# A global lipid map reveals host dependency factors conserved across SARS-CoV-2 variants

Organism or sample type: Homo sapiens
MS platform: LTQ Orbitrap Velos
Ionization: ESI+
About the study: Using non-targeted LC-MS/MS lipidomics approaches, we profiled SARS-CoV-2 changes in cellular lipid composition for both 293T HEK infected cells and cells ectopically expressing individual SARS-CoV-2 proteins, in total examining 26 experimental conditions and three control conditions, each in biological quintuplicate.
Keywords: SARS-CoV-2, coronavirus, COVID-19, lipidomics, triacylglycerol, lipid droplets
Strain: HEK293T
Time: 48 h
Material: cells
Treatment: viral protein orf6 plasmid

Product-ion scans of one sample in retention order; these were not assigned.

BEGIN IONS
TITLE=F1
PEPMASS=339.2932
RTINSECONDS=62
109.1016 12
114.0249 9
138.0809 6
181.1320 6
202.9357 6
234.1600 7
258.8156 7
293.2263 7
324.0591 7
329.3451 7
339.2914 100
END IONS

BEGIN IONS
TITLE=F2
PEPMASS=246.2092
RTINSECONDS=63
77.0561 15
137.1395 5
172.0881 11
209.9814 9
228.1500 100
228.9209 39
END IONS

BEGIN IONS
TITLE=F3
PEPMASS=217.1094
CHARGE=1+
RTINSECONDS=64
129.0356 13
154.9775 56
173.1537 100
175.9891 5
199.1327 52
END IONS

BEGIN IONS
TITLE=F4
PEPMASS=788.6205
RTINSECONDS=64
184.0247 100
221.1616 6
452.4214 6
603.6702 27
661.0103 10
685.4241 9
705.9255 14
707.6018 5
720.7449 7
723.1346 26
726.2350 9
728.2635 7
729.5641 15
730.4745 12
745.9335 5
758.5514 5
END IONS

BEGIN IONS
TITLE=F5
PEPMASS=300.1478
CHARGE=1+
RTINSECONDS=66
97.0663 5
109.1062 7
187.0698 9
189.7795 34
224.0552 9
240.8813 9
258.2464 5
269.3197 10
283.3232 100
END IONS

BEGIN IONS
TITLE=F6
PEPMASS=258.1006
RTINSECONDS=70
128.1673 2
258.0971 100
END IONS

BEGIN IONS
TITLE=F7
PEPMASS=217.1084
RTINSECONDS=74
83.0820 12
111.1016 7
155.0947 58
158.1009 19
173.1249 77
175.9727 10
199.1396 100
END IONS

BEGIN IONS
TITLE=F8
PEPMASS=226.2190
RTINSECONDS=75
81.0100 37
87.1033 6
136.1021 60
138.1788 6
144.9537 10
165.1837 24
167.0845 66
192.1691 80
208.1137 69
209.2563 100
END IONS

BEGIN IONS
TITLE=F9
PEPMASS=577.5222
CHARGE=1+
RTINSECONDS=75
119.0461 13
120.9720 9
135.0828 21
139.0778 17
149.1772 14
221.1630 17
239.1699 51
244.0044 19
247.2645 80
265.3297 100
297.3123 11
321.3895 20
341.0894 16
492.0982 13
494.9863 26
515.9702 12
517.1583 33
517.8859 18
525.3447 13
532.3665 12
559.5190 42
560.2438 16
END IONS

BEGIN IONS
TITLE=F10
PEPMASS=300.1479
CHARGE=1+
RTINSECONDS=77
123.0879 8
129.0962 20
147.0181 15
198.0156 5
225.2013 21
243.2924 18
244.1619 14
264.2273 30
265.1537 7
283.3301 100
END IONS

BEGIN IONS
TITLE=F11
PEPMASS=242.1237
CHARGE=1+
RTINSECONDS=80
111.1487 22
127.0366 7
184.1656 10
225.1589 100
END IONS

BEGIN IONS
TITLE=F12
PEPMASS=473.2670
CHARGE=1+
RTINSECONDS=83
123.9574 14
255.3208 14
285.2260 37
313.3018 18
341.2440 28
355.1482 30
357.4236 69
385.4405 7
387.0442 12
391.2170 11
391.9426 5
399.1367 23
412.4848 18
413.2072 17
415.1816 62
431.3164 22
453.8778 21
454.5328 21
455.3718 100
456.4076 79
END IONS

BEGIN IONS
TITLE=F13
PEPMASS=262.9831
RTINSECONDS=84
132.1370 14
141.1346 39
149.1679 14
151.0612 13
179.0697 9
181.1251 39
202.1536 8
217.2294 100
END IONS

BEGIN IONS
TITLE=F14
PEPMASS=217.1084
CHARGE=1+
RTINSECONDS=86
89.0983 7
129.1252 15
147.1833 8
155.0695 69
157.0193 6
173.1811 100
END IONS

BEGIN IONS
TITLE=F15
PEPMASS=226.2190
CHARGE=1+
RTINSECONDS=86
127.1226 2
136.1131 2
167.1555 11
194.1560 5
226.2177 100
END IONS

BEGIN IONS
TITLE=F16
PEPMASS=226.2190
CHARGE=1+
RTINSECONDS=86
86.0662 100
100.1151 53
124.1443 25
136.1379 30
164.1850 14
184.1073 5
193.1779 12
208.2333 52
END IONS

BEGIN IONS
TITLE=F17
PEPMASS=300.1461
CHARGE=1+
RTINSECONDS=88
71.1034 8
123.1328 5
208.1025 24
232.2478 7
268.1509 35
281.1814 8
282.1841 100
283.2614 98
END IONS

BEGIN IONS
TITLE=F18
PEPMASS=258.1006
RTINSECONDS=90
104.9248 3
121.0632 2
154.8542 2
167.1753 3
187.8225 2
196.9292 2
249.9116 2
258.0972 100
END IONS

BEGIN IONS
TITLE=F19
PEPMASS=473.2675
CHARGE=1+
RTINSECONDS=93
211.0515 11
218.1025 12
235.0807 8
270.2321 14
322.3926 4
325.8205 23
349.2010 13
355.0757 11
369.2597 9
372.3618 15
383.3112 10
388.2306 13
388.9014 16
391.8686 6
399.3550 32
405.0084 20
415.2323 25
416.2715 13
429.2298 18
438.2313 13
455.1725 100
456.1132 10
END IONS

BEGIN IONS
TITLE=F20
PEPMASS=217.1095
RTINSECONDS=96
143.1216 20
155.1624 45
156.9372 7
173.0578 100
176.0286 8
185.1478 6
199.0902 59
END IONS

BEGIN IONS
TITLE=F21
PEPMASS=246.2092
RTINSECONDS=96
72.1595 14
138.1363 15
189.1513 15
228.2902 100
END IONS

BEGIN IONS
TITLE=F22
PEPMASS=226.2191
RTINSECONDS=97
99.8943 7
123.1115 8
137.1343 9
138.0707 17
149.1641 14
150.1399 13
152.1390 35
180.1241 13
181.0962 5
192.1681 18
193.1532 9
208.0893 100
209.2592 47
END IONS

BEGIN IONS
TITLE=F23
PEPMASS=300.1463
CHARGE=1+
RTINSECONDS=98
128.1690 11
181.1455 74
225.2786 71
241.2059 52
255.8582 17
259.0334 50
264.2252 100
END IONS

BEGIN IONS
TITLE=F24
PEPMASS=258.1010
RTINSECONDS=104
106.0140 2
144.8309 2
168.8043 2
171.0380 2
179.9888 2
183.0470 2
192.0399 2
205.8209 2
258.0975 100
END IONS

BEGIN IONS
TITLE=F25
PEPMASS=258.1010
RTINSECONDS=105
106.0913 13
142.1057 6
165.0925 42
208.1713 16
214.2674 30
240.2065 100
241.1379 38
END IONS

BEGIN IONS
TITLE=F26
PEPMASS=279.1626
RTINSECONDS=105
81.0498 4
107.0182 5
135.0891 4
137.0529 4
148.9596 37
167.1491 5
179.1924 10
181.0974 5
192.9585 6
201.2176 10
205.1481 100
219.0598 8
220.9305 18
223.1519 11
237.2244 8
261.2354 52
END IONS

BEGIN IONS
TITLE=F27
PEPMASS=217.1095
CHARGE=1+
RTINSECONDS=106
121.0633 7
155.1622 55
158.0894 9
161.0901 8
173.1345 100
199.1462 84
END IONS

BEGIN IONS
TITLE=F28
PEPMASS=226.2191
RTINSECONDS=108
87.1153 9
136.1804 100
141.1386 39
142.0187 5
145.0320 12
150.1343 82
152.1560 22
155.1197 15
162.0895 22
167.2070 65
192.1653 43
209.2446 88
END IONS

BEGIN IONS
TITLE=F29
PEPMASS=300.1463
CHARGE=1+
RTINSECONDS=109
111.0475 19
116.0097 22
183.2266 10
198.2538 6
211.1241 15
213.0711 11
226.2790 31
243.2539 6
258.0431 17
268.3140 43
273.3345 14
281.2590 23
283.2811 100
END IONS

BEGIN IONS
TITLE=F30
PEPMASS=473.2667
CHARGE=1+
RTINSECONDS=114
109.0283 57
123.0794 20
255.0755 18
266.9783 23
323.1821 62
325.0203 22
332.8668 4
341.2993 6
342.1004 17
343.1440 15
355.1043 34
357.2149 10
387.8212 11
388.8804 29
391.0278 67
399.1931 100
413.4323 9
415.0374 31
416.6524 86
454.9156 25
END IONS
